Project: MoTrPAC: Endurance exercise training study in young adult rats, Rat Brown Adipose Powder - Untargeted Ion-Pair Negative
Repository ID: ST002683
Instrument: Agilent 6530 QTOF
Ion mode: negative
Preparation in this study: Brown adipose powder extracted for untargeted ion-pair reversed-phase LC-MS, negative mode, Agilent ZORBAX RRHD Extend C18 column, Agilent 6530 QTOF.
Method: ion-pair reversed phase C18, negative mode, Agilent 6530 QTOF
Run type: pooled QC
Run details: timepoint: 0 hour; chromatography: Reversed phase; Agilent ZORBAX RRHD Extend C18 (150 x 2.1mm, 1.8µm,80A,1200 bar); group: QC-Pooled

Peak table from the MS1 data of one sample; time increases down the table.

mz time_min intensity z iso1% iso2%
529.925 4.49 3.5e3 1 42 -
365.136 4.49 3.3e3 - - -
381.009 4.49 3.0e3 - - -
556.970 4.49 2.7e3 1 28 62
299.006 4.50 4.8e3 - - -
429.949 4.50 3.7e3 - - -
511.952 4.50 3.0e3 - - -
434.950 4.50 2.1e3 - - -
463.010 4.50 2.1e3 - - -
141.017 4.52 5.8e3 - - -
480.984 4.52 2.9e3 - - -
456.996 4.54 2.3e3 - - -
197.032 4.59 6.9e3 - - -
165.006 4.59 6.0e3 - - -
266.947 4.60 3.4e3 - - -
335.050 4.60 2.3e3 - - -
422.037 4.60 2.1e3 - - -
431.068 4.60 2.1e3 - - -
164.072 4.62 8.8e3 - - -
173.102 4.62 7.4e3 - - -
346.056 4.62 5.3e3 - - -
451.114 4.62 5.1e3 1 34 -
322.061 4.62 4.2e3 1 24 -
331.091 4.62 4.1e3 - - -
360.163 4.62 4.0e3 - - -
442.083 4.62 3.6e3 1 31 -
246.075 4.62 3.3e3 - - -
340.033 4.62 3.2e3 - - -
413.094 4.62 2.7e3 - - -
103.921 4.62 2.4e3 - - -
344.135 4.62 2.1e3 - - -
351.132 4.62 2.1e3 - - -
403.970 4.62 2.1e3 - - -
353.165 4.62 2.0e3 - - -
337.026 4.64 5.0e3 - - -
509.030 4.64 3.1e3 - - -
255.105 4.64 2.9e3 - - -
436.150 4.64 2.7e3 - - -
454.121 4.64 2.5e3 - - -
504.040 4.64 2.4e3 1 43 58
